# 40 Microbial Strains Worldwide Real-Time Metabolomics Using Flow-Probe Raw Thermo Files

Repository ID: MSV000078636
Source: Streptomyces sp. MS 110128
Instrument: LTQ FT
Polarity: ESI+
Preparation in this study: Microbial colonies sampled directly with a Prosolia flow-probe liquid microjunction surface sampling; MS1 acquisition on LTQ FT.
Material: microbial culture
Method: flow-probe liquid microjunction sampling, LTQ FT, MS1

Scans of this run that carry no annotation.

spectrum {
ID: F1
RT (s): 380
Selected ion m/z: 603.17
m/e | height
543.01 | 100
441.02 | 15
513.06 | 11
527.12 | 11
585.16 | 10
584.17 | 7
528.17 | 6
541.97 | 5
566.96 | 5
483.07 | 4
380.98 | 4
544.12 | 4
586.23 | 3
573.09 | 3
506.89 | 3
447.05 | 3
558.10 | 3
559.19 | 2
}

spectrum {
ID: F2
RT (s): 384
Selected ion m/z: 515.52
m/e | height
434.07 | 100
353.07 | 68
425.14 | 43
434.79 | 40
485.12 | 19
497.07 | 19
344.11 | 17
506.09 | 16
425.95 | 14
498.10 | 13
353.69 | 12
454.95 | 11
496.16 | 9
485.95 | 9
344.90 | 8
272.08 | 7
471.11 | 7
506.87 | 6
456.02 | 6
404.23 | 4
470.03 | 4
479.05 | 4
}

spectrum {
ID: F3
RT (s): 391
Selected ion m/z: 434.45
m/e | height
353.07 | 100
344.09 | 28
353.81 | 26
338.81 | 23
272.05 | 22
417.00 | 15
398.98 | 12
344.82 | 10
415.04 | 10
425.10 | 9
272.93 | 9
416.09 | 7
404.03 | 7
405.04 | 6
263.22 | 6
278.99 | 4
375.02 | 3
389.12 | 3
397.02 | 3
391.02 | 3
425.67 | 3
363.01 | 2
}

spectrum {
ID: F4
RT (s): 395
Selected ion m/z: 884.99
m/e | height
866.38 | 100
865.29 | 95
824.07 | 84
825.07 | 41
763.02 | 40
723.09 | 39
795.14 | 39
823.02 | 37
867.38 | 36
763.99 | 36
793.09 | 32
721.10 | 31
603.13 | 29
839.32 | 29
765.02 | 28
543.16 | 27
794.05 | 26
848.09 | 25
561.02 | 24
847.11 | 24
601.01 | 22
854.24 | 21
}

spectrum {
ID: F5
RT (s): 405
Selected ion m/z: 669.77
m/e | height
509.12 | 100
651.29 | 50
379.26 | 44
347.08 | 28
397.22 | 25
507.03 | 19
652.36 | 17
609.00 | 16
588.12 | 13
650.26 | 12
380.36 | 11
640.02 | 10
549.02 | 9
588.94 | 9
311.35 | 8
579.98 | 8
508.02 | 8
610.05 | 8
638.60 | 7
283.23 | 7
506.11 | 7
625.31 | 6
}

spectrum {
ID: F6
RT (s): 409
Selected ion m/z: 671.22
m/e | height
509.13 | 100
347.06 | 31
510.12 | 19
653.23 | 12
652.20 | 10
329.03 | 9
627.35 | 9
651.33 | 7
613.27 | 6
593.33 | 6
379.25 | 6
611.01 | 5
365.06 | 5
654.29 | 5
599.34 | 5
625.04 | 3
397.37 | 3
609.99 | 3
507.95 | 3
348.10 | 3
626.18 | 3
516.20 | 3
}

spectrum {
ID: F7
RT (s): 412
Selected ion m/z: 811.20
m/e | height
793.31 | 100
794.33 | 54
767.34 | 11
664.40 | 9
553.25 | 8
766.35 | 8
792.23 | 7
765.36 | 7
750.22 | 6
768.40 | 6
783.33 | 6
646.35 | 4
642.27 | 4
690.21 | 4
775.17 | 4
529.39 | 3
698.43 | 3
781.55 | 3
665.40 | 3
554.32 | 3
699.38 | 2
392.23 | 2
}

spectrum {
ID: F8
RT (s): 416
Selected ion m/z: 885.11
m/e | height
865.30 | 100
866.28 | 90
867.34 | 80
823.66 | 69
764.01 | 62
794.09 | 49
795.12 | 42
765.07 | 42
824.30 | 41
825.01 | 37
603.15 | 34
763.09 | 31
723.21 | 30
847.51 | 30
840.39 | 29
793.09 | 28
839.42 | 26
849.02 | 26
303.04 | 23
722.09 | 23
601.15 | 22
854.08 | 22
}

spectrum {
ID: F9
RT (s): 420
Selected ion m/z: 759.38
m/e | height
596.17 | 100
741.31 | 95
677.21 | 78
597.05 | 59
677.96 | 54
740.23 | 52
722.25 | 44
668.21 | 43
715.32 | 39
668.98 | 35
515.17 | 34
723.21 | 33
728.94 | 28
506.16 | 27
587.20 | 26
728.10 | 24
698.01 | 23
699.01 | 20
587.82 | 19
588.39 | 19
425.16 | 18
630.36 | 18
}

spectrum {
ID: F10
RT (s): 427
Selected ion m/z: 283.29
m/e | height
264.94 | 100
192.89 | 40
267.02 | 35
265.96 | 25
162.92 | 25
222.84 | 18
264.08 | 18
252.99 | 16
255.05 | 12
237.05 | 11
253.98 | 10
239.01 | 9
268.05 | 9
180.92 | 9
240.08 | 9
224.95 | 8
135.02 | 8
120.96 | 7
94.93 | 7
96.94 | 7
204.93 | 7
220.96 | 7
}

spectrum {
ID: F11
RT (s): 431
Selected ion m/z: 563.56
m/e | height
442.93 | 100
545.17 | 73
375.02 | 65
502.91 | 60
472.92 | 54
544.12 | 41
501.94 | 33
546.20 | 32
527.07 | 29
471.98 | 28
441.99 | 25
503.96 | 25
401.13 | 24
534.07 | 22
340.86 | 20
482.94 | 19
393.04 | 19
533.14 | 18
251.24 | 18
519.06 | 17
474.01 | 17
481.91 | 16
}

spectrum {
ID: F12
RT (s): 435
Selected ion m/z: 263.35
m/e | height
181.92 | 100
253.98 | 80
204.82 | 61
244.99 | 48
247.02 | 36
233.98 | 35
234.99 | 35
236.00 | 27
190.86 | 22
246.01 | 22
248.06 | 19
219.05 | 18
182.62 | 17
249.00 | 15
232.93 | 13
197.08 | 11
173.02 | 10
254.55 | 10
226.97 | 9
224.07 | 9
237.01 | 8
244.05 | 7
}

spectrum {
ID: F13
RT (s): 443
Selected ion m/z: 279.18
m/e | height
218.84 | 100
260.92 | 69
176.84 | 52
200.87 | 41
260.01 | 25
264.05 | 23
262.04 | 22
236.85 | 22
263.04 | 21
251.04 | 20
250.05 | 17
202.79 | 17
213.01 | 14
160.91 | 13
230.94 | 12
220.98 | 12
242.85 | 11
134.98 | 11
249.03 | 10
252.14 | 9
234.99 | 8
265.14 | 8
}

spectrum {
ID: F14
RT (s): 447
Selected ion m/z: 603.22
m/e | height
543.01 | 100
440.94 | 15
513.02 | 11
527.16 | 11
585.20 | 10
542.03 | 7
566.95 | 6
483.00 | 5
528.14 | 5
544.04 | 5
381.00 | 4
583.86 | 4
506.75 | 3
586.22 | 3
584.44 | 2
545.18 | 2
529.20 | 2
573.11 | 2
422.99 | 2
559.16 | 2
447.00 | 2
}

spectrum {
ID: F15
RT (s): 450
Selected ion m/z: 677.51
m/e | height
659.33 | 100
596.17 | 87
515.15 | 76
377.27 | 75
587.18 | 42
658.24 | 36
660.30 | 36
515.94 | 35
647.34 | 33
434.14 | 33
395.24 | 32
588.01 | 31
506.21 | 31
597.32 | 31
632.32 | 28
425.12 | 27
596.79 | 25
616.95 | 22
507.06 | 19
598.40 | 17
633.30 | 15
434.71 | 15
}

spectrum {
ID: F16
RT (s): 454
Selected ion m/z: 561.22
m/e | height
440.95 | 100
470.91 | 48
500.87 | 35
543.11 | 28
338.86 | 23
542.18 | 17
398.96 | 15
500.00 | 12
423.01 | 11
530.90 | 10
544.19 | 8
501.93 | 7
517.12 | 6
516.05 | 6
525.18 | 6
439.96 | 6
529.98 | 5
459.03 | 5
480.15 | 5
482.85 | 4
472.03 | 3
469.99 | 3
}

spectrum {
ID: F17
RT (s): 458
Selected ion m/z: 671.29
m/e | height
509.10 | 100
651.33 | 27
347.06 | 27
379.25 | 25
510.11 | 21
397.25 | 18
652.38 | 15
653.29 | 14
380.27 | 8
610.94 | 8
654.29 | 5
507.91 | 5
329.13 | 5
627.23 | 4
641.01 | 4
634.82 | 4
551.01 | 4
398.36 | 4
581.05 | 4
407.07 | 4
626.04 | 4
612.05 | 3
}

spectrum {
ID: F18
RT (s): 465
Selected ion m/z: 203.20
m/e | height
184.84 | 100
174.83 | 64
172.80 | 37
173.86 | 30
185.89 | 27
144.79 | 23
170.88 | 22
156.95 | 22
142.94 | 22
183.96 | 20
146.95 | 19
160.91 | 15
175.94 | 13
158.01 | 11
171.89 | 10
159.95 | 10
158.97 | 9
145.98 | 9
186.99 | 9
133.94 | 8
128.97 | 8
133.00 | 7
}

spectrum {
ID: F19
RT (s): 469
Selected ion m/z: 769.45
m/e | height
750.30 | 100
751.25 | 45
621.33 | 21
708.11 | 14
445.13 | 13
709.14 | 11
724.40 | 9
752.34 | 8
722.38 | 8
515.97 | 8
606.03 | 7
725.48 | 7
620.33 | 7
687.14 | 7
597.20 | 7
609.13 | 7
546.13 | 6
740.44 | 6
678.10 | 6
607.01 | 5
723.39 | 5
622.41 | 5
}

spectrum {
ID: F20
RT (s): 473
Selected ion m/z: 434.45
m/e | height
353.07 | 100
344.05 | 28
353.82 | 21
272.04 | 20
338.85 | 20
416.99 | 16
398.96 | 12
344.87 | 9
415.06 | 9
425.09 | 8
272.87 | 8
416.09 | 7
404.13 | 7
405.00 | 4
278.97 | 4
262.99 | 3
374.99 | 3
389.13 | 3
390.15 | 2
425.66 | 2
396.97 | 2
391.13 | 2
}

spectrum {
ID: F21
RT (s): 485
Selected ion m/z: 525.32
m/e | height
434.13 | 100
443.10 | 99
353.10 | 90
507.13 | 70
465.00 | 62
435.05 | 60
443.94 | 52
506.11 | 45
363.04 | 43
508.13 | 33
495.08 | 30
494.11 | 29
362.08 | 26
515.13 | 25
405.02 | 22
345.07 | 22
353.91 | 20
466.06 | 19
481.14 | 19
463.95 | 18
365.16 | 17
364.11 | 17
}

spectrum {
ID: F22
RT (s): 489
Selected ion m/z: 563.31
m/e | height
442.92 | 100
502.92 | 55
472.93 | 53
441.95 | 48
545.14 | 48
544.12 | 43
375.12 | 43
501.90 | 37
471.91 | 35
340.94 | 22
546.21 | 21
527.03 | 20
532.98 | 19
400.96 | 17
393.05 | 16
440.95 | 16
481.87 | 14
532.02 | 13
400.01 | 13
503.98 | 12
251.18 | 12
281.26 | 11
}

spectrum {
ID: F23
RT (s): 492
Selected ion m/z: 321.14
m/e | height
302.99 | 100
260.90 | 89
302.11 | 41
290.99 | 38
312.06 | 35
304.02 | 28
275.05 | 25
278.92 | 24
292.02 | 22
278.06 | 19
293.10 | 18
218.93 | 15
277.08 | 15
276.01 | 15
305.07 | 13
201.05 | 12
263.04 | 12
188.02 | 10
289.99 | 9
311.17 | 8
249.01 | 7
285.00 | 7
}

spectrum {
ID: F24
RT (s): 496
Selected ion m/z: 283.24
m/e | height
264.94 | 100
266.94 | 58
265.94 | 43
264.02 | 36
192.98 | 31
222.98 | 24
162.88 | 20
255.02 | 16
252.93 | 15
237.00 | 15
239.00 | 14
268.02 | 14
253.97 | 13
225.00 | 13
273.20 | 12
252.04 | 11
238.08 | 11
94.96 | 11
240.00 | 11
221.89 | 11
180.94 | 10
240.98 | 9
}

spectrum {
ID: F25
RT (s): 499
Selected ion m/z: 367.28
m/e | height
348.02 | 100
306.04 | 89
202.95 | 71
203.93 | 70
349.04 | 40
307.00 | 32
305.00 | 21
204.93 | 18
350.04 | 10
336.06 | 8
324.00 | 8
321.93 | 8
184.98 | 7
275.98 | 7
329.89 | 7
185.89 | 7
337.02 | 7
277.03 | 6
323.05 | 5
338.08 | 5
332.05 | 4
331.08 | 4
}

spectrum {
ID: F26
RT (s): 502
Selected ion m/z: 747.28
m/e | height
689.13 | 100
423.06 | 29
687.03 | 26
729.26 | 21
591.09 | 18
585.12 | 17
728.24 | 15
627.06 | 13
711.21 | 13
525.09 | 10
710.20 | 9
673.46 | 8
685.94 | 7
703.36 | 7
626.01 | 5
702.27 | 5
657.17 | 5
709.31 | 5
730.34 | 5
405.09 | 4
587.19 | 4
639.09 | 4
}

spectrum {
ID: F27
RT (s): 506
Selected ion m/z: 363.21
m/e | height
281.04 | 100
345.03 | 65
344.12 | 50
353.04 | 37
302.99 | 30
332.15 | 28
279.00 | 22
346.12 | 21
272.07 | 19
272.90 | 17
282.00 | 16
333.11 | 16
334.14 | 16
304.99 | 15
261.01 | 13
347.28 | 11
335.09 | 11
353.77 | 11
319.19 | 10
318.13 | 8
302.04 | 8
317.15 | 8
}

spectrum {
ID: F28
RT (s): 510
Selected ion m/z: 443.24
m/e | height
382.85 | 100
425.07 | 98
424.13 | 82
399.13 | 75
362.08 | 70
426.14 | 69
353.01 | 56
381.87 | 51
280.98 | 51
400.19 | 45
364.97 | 40
413.05 | 36
383.97 | 29
362.90 | 26
398.11 | 26
272.08 | 25
434.19 | 25
322.99 | 24
353.95 | 22
364.00 | 20
414.09 | 19
282.03 | 17
}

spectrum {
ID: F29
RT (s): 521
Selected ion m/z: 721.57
m/e | height
600.95 | 100
703.31 | 66
660.89 | 54
558.97 | 33
438.96 | 33
630.97 | 27
704.34 | 24
677.38 | 22
702.33 | 22
685.23 | 21
661.99 | 18
550.23 | 16
579.45 | 16
659.46 | 14
690.96 | 14
678.35 | 12
498.86 | 11
676.30 | 11
684.08 | 10
553.35 | 9
541.02 | 9
602.07 | 9
}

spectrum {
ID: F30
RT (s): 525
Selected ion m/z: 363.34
m/e | height
281.11 | 100
345.05 | 85
344.13 | 69
347.26 | 37
237.00 | 37
334.15 | 36
279.05 | 34
303.03 | 30
353.06 | 30
346.07 | 28
332.17 | 25
349.28 | 25
305.07 | 25
348.32 | 24
320.18 | 24
333.04 | 20
272.95 | 20
272.04 | 18
250.14 | 17
335.18 | 16
321.19 | 16
319.12 | 16
}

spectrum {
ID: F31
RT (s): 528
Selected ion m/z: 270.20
m/e | height
252.90 | 100
252.00 | 35
250.99 | 29
254.85 | 28
253.93 | 27
210.97 | 13
213.05 | 11
226.95 | 11
226.02 | 11
241.01 | 10
224.91 | 9
242.06 | 9
239.92 | 7
243.02 | 7
239.01 | 6
224.05 | 5
209.02 | 4
199.03 | 4
234.96 | 4
185.00 | 4
195.04 | 4
214.07 | 4
}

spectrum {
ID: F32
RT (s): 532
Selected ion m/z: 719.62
m/e | height
577.42 | 100
578.42 | 51
701.29 | 47
658.93 | 28
702.31 | 24
700.17 | 24
683.16 | 15
675.36 | 15
550.19 | 13
658.01 | 12
463.18 | 12
660.02 | 12
599.08 | 12
676.41 | 11
629.12 | 10
674.19 | 10
682.10 | 8
557.04 | 8
673.10 | 7
684.14 | 6
703.36 | 6
689.06 | 5
}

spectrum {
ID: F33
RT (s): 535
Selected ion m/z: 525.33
m/e | height
443.14 | 100
434.09 | 84
507.11 | 70
353.07 | 67
464.99 | 58
506.13 | 53
363.04 | 45
443.98 | 43
494.19 | 29
508.17 | 29
434.68 | 27
515.16 | 23
435.21 | 23
353.85 | 23
495.05 | 23
362.04 | 20
405.01 | 18
466.13 | 18
464.02 | 17
345.12 | 17
481.14 | 16
365.15 | 15
}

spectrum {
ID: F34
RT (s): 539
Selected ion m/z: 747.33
m/e | height
689.10 | 100
422.98 | 45
687.07 | 41
729.20 | 36
728.24 | 29
585.13 | 25
591.18 | 20
626.96 | 19
525.11 | 17
689.67 | 17
686.04 | 16
703.37 | 12
710.26 | 10
711.19 | 10
587.15 | 9
626.05 | 7
657.00 | 7
584.14 | 6
405.08 | 6
639.11 | 6
673.43 | 6
624.96 | 5
}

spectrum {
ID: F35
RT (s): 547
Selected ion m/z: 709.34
m/e | height
365.06 | 100
366.08 | 86
690.21 | 28
367.07 | 19
689.28 | 19
691.27 | 16
649.05 | 13
663.38 | 8
664.34 | 7
648.12 | 6
553.32 | 6
672.30 | 6
671.41 | 6
547.13 | 6
673.22 | 6
546.02 | 6
645.40 | 6
692.32 | 6
677.84 | 5
665.33 | 4
628.05 | 4
566.42 | 4
}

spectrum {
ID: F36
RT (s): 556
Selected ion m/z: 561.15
m/e | height
440.92 | 100
470.93 | 45
500.92 | 37
543.05 | 27
338.95 | 21
542.09 | 16
499.95 | 13
398.99 | 13
531.06 | 11
529.99 | 8
422.98 | 8
439.89 | 7
516.04 | 7
479.90 | 6
544.19 | 5
458.82 | 5
470.00 | 5
517.04 | 5
525.10 | 5
502.04 | 5
518.10 | 4
550.96 | 4
}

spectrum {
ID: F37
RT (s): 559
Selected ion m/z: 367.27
m/e | height
348.03 | 100
306.02 | 85
202.95 | 77
203.94 | 72
349.03 | 41
306.99 | 30
305.04 | 20
204.90 | 20
350.06 | 12
323.94 | 9
322.02 | 9
336.09 | 9
330.01 | 8
184.93 | 8
186.01 | 8
276.01 | 8
277.02 | 5
323.03 | 5
337.00 | 4
332.03 | 4
339.13 | 3
308.05 | 3
}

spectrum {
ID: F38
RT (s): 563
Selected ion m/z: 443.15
m/e | height
382.89 | 100
362.05 | 91
424.98 | 71
280.89 | 59
353.02 | 54
424.00 | 52
381.94 | 48
399.10 | 45
364.96 | 42
426.00 | 36
272.12 | 36
362.79 | 30
322.90 | 28
413.02 | 26
400.18 | 22
434.09 | 21
413.93 | 21
384.00 | 19
353.90 | 17
364.00 | 15
320.99 | 15
263.03 | 14
}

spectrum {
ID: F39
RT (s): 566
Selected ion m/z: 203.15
m/e | height
184.85 | 100
174.85 | 61
172.83 | 39
173.90 | 32
185.98 | 23
144.89 | 23
183.91 | 22
142.96 | 21
146.91 | 19
170.79 | 18
157.00 | 16
160.93 | 16
175.97 | 13
158.04 | 12
158.98 | 12
160.00 | 12
171.93 | 10
128.96 | 9
145.93 | 9
188.05 | 8
186.99 | 8
133.93 | 8
}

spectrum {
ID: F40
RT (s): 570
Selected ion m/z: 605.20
m/e | height
545.02 | 100
353.06 | 47
515.14 | 33
544.06 | 33
443.00 | 30
524.18 | 24
434.06 | 20
587.13 | 20
586.04 | 13
575.14 | 11
543.03 | 11
353.62 | 9
524.93 | 9
485.00 | 8
569.09 | 8
545.94 | 7
514.14 | 7
560.96 | 6
271.98 | 6
263.05 | 6
443.88 | 6
588.27 | 6
}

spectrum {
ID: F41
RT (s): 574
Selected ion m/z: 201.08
m/e | height
182.87 | 100
181.90 | 80
172.86 | 77
170.80 | 76
142.81 | 51
171.85 | 38
168.80 | 33
158.85 | 26
144.85 | 21
183.91 | 21
173.89 | 15
131.89 | 15
159.92 | 14
154.94 | 14
156.98 | 14
169.86 | 12
143.85 | 11
128.94 | 11
140.94 | 11
184.90 | 11
160.88 | 10
157.99 | 9
}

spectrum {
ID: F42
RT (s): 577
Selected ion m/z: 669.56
m/e | height
379.25 | 100
651.17 | 88
509.21 | 70
397.24 | 57
652.18 | 42
608.97 | 37
507.06 | 31
380.27 | 23
588.05 | 19
650.10 | 19
588.93 | 18
549.13 | 18
609.99 | 18
347.16 | 17
640.01 | 15
587.15 | 15
506.16 | 14
638.91 | 14
579.11 | 14
625.18 | 13
498.12 | 11
283.31 | 11
}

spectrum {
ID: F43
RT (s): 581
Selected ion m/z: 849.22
m/e | height
515.14 | 100
596.16 | 78
686.19 | 58
434.14 | 57
687.15 | 55
789.05 | 52
831.17 | 51
767.21 | 50
677.30 | 49
829.73 | 44
596.96 | 41
515.90 | 40
758.03 | 39
787.89 | 30
767.82 | 27
830.44 | 23
605.12 | 23
812.96 | 23
759.18 | 23
818.09 | 22
758.66 | 22
811.88 | 19
}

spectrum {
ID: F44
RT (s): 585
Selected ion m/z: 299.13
m/e | height
281.00 | 100
282.00 | 78
280.06 | 56
269.96 | 37
271.02 | 33
238.96 | 27
253.93 | 27
209.01 | 27
268.95 | 25
255.99 | 22
255.07 | 20
243.10 | 19
226.99 | 17
272.10 | 16
263.00 | 15
283.11 | 15
239.99 | 14
253.12 | 13
289.36 | 12
214.07 | 12
257.07 | 11
240.96 | 11
}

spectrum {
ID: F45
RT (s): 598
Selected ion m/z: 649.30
m/e | height
631.20 | 100
630.23 | 94
632.21 | 75
588.98 | 73
589.93 | 46
588.01 | 41
604.93 | 40
486.98 | 34
613.18 | 34
527.21 | 34
606.13 | 34
603.96 | 32
620.19 | 26
619.30 | 26
528.19 | 24
559.03 | 23
529.11 | 22
618.52 | 21
567.14 | 19
553.24 | 17
603.00 | 17
568.01 | 17
}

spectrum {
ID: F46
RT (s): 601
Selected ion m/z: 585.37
m/e | height
525.01 | 100
527.13 | 80
422.94 | 42
465.05 | 32
567.17 | 29
526.01 | 26
320.94 | 23
374.97 | 22
566.12 | 21
405.07 | 16
528.23 | 15
568.16 | 14
464.03 | 10
541.13 | 9
495.03 | 9
524.00 | 8
363.00 | 6
424.10 | 6
466.03 | 6
554.77 | 6
435.13 | 6
549.02 | 6
}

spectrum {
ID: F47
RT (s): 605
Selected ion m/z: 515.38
m/e | height
434.09 | 100
353.10 | 66
425.07 | 49
434.69 | 31
497.11 | 24
344.03 | 22
485.13 | 20
506.14 | 17
425.91 | 14
498.16 | 13
496.06 | 12
486.08 | 11
454.97 | 9
272.00 | 9
353.66 | 7
435.24 | 6
263.10 | 5
433.13 | 5
472.32 | 5
484.22 | 5
354.20 | 5
470.19 | 4
}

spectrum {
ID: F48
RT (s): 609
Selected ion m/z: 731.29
m/e | height
712.33 | 100
713.26 | 75
714.25 | 45
710.23 | 41
671.09 | 29
658.95 | 15
699.91 | 15
687.37 | 14
715.22 | 12
710.84 | 12
680.50 | 9
692.95 | 9
700.87 | 9
702.13 | 8
718.50 | 8
691.32 | 8
509.23 | 8
716.50 | 7
569.32 | 7
678.36 | 5
620.00 | 4
653.91 | 4
}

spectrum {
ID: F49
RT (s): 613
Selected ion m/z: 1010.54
m/e | height
992.29 | 100
990.78 | 98
978.83 | 44
991.56 | 44
993.55 | 36
988.71 | 32
974.69 | 31
929.33 | 26
992.96 | 26
980.15 | 25
981.42 | 25
994.88 | 24
976.62 | 22
989.60 | 20
987.13 | 20
954.82 | 19
994.18 | 16
955.74 | 16
985.09 | 15
971.87 | 14
963.01 | 14
983.87 | 14
}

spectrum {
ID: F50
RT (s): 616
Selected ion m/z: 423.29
m/e | height
362.91 | 100
405.03 | 55
344.92 | 30
404.06 | 22
380.68 | 22
260.98 | 20
332.89 | 20
393.13 | 19
406.00 | 19
364.03 | 17
392.06 | 14
394.09 | 12
302.89 | 12
321.01 | 9
414.36 | 8
412.97 | 7
365.11 | 7
377.03 | 7
387.15 | 6
379.07 | 6
407.19 | 6
413.60 | 6
}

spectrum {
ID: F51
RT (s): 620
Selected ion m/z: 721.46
m/e | height
703.36 | 100
677.36 | 55
704.32 | 38
702.35 | 30
685.29 | 28
550.21 | 24
659.47 | 23
676.31 | 22
553.24 | 19
678.46 | 18
601.05 | 16
660.44 | 13
675.30 | 12
686.41 | 10
663.31 | 9
661.08 | 9
647.31 | 9
551.22 | 8
439.19 | 8
567.34 | 8
527.17 | 8
662.08 | 8
}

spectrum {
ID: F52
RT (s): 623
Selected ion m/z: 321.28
m/e | height
303.03 | 100
302.10 | 46
292.11 | 42
304.05 | 42
305.20 | 31
187.93 | 29
253.02 | 27
261.09 | 26
200.99 | 26
278.07 | 25
291.07 | 25
277.07 | 23
293.10 | 22
212.01 | 20
263.04 | 17
225.01 | 17
134.90 | 16
279.07 | 16
264.11 | 14
306.19 | 13
276.09 | 13
229.13 | 12
}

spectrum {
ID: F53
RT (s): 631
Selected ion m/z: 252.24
m/e | height
237.02 | 100
224.02 | 98
238.03 | 61
233.99 | 54
234.96 | 47
143.89 | 30
222.04 | 28
221.01 | 27
207.10 | 23
223.02 | 23
225.00 | 23
134.87 | 21
236.00 | 19
233.06 | 17
207.98 | 15
209.04 | 15
184.92 | 14
130.97 | 13
209.98 | 10
132.01 | 9
105.95 | 8
206.07 | 7
}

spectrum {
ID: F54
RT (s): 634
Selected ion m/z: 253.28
m/e | height
238.02 | 100
234.96 | 25
237.05 | 25
224.02 | 21
225.00 | 15
235.99 | 14
222.05 | 9
234.07 | 7
206.95 | 7
143.95 | 6
220.98 | 6
216.90 | 5
208.98 | 5
223.02 | 5
239.04 | 5
209.94 | 5
134.99 | 4
208.04 | 4
185.04 | 4
226.04 | 3
211.03 | 3
130.99 | 3
}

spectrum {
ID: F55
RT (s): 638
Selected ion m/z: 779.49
m/e | height
751.30 | 100
761.34 | 47
752.42 | 34
705.23 | 31
760.31 | 30
735.40 | 19
733.25 | 18
718.90 | 16
734.30 | 15
717.99 | 14
762.45 | 14
668.27 | 13
743.14 | 11
499.38 | 9
742.19 | 9
658.92 | 9
650.30 | 8
748.96 | 8
736.42 | 7
617.08 | 7
748.04 | 7
496.18 | 6
}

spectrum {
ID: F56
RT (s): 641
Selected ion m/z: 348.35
m/e | height
184.89 | 100
329.08 | 47
229.15 | 44
330.10 | 39
331.07 | 38
320.13 | 26
257.07 | 17
317.16 | 16
275.04 | 15
291.19 | 14
319.15 | 13
227.01 | 12
332.19 | 11
200.12 | 10
306.21 | 10
321.26 | 9
305.11 | 9
289.04 | 9
303.19 | 8
318.16 | 8
203.04 | 8
292.23 | 8
}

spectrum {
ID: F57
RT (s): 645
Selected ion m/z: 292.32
m/e | height
273.97 | 100
275.04 | 42
263.04 | 39
273.09 | 39
277.05 | 32
264.05 | 24
134.96 | 23
225.11 | 21
276.05 | 16
262.02 | 16
247.09 | 15
249.03 | 14
218.96 | 13
278.14 | 12
184.05 | 10
231.01 | 10
248.01 | 10
265.11 | 9
261.07 | 9
250.10 | 8
260.15 | 7
232.00 | 7
}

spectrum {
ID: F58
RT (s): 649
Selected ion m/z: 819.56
m/e | height
706.22 | 100
708.28 | 67
801.28 | 62
707.27 | 39
800.17 | 27
650.33 | 25
596.18 | 25
802.38 | 23
783.06 | 23
758.95 | 22
709.37 | 20
691.28 | 16
775.38 | 16
782.04 | 14
579.27 | 14
758.04 | 13
791.36 | 12
597.18 | 11
729.12 | 11
656.99 | 10
651.32 | 9
699.01 | 9
}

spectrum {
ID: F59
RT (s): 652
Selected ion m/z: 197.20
m/e | height
178.89 | 100
179.92 | 75
151.92 | 66
168.92 | 50
153.95 | 49
84.83 | 38
167.97 | 38
169.89 | 30
177.92 | 25
137.87 | 22
154.96 | 20
180.93 | 19
138.82 | 19
153.01 | 18
126.88 | 14
151.00 | 11
139.96 | 10
166.99 | 9
149.98 | 8
182.02 | 8
140.97 | 8
136.95 | 8
}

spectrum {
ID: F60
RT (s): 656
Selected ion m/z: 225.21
m/e | height
206.94 | 100
208.90 | 100
196.98 | 37
196.00 | 35
210.85 | 35
208.00 | 24
140.98 | 24
194.93 | 16
206.01 | 15
179.04 | 13
198.05 | 12
164.92 | 10
169.02 | 9
178.07 | 9
152.87 | 8
180.99 | 8
179.99 | 7
183.00 | 7
209.97 | 7
182.04 | 7
166.92 | 6
84.93 | 5
}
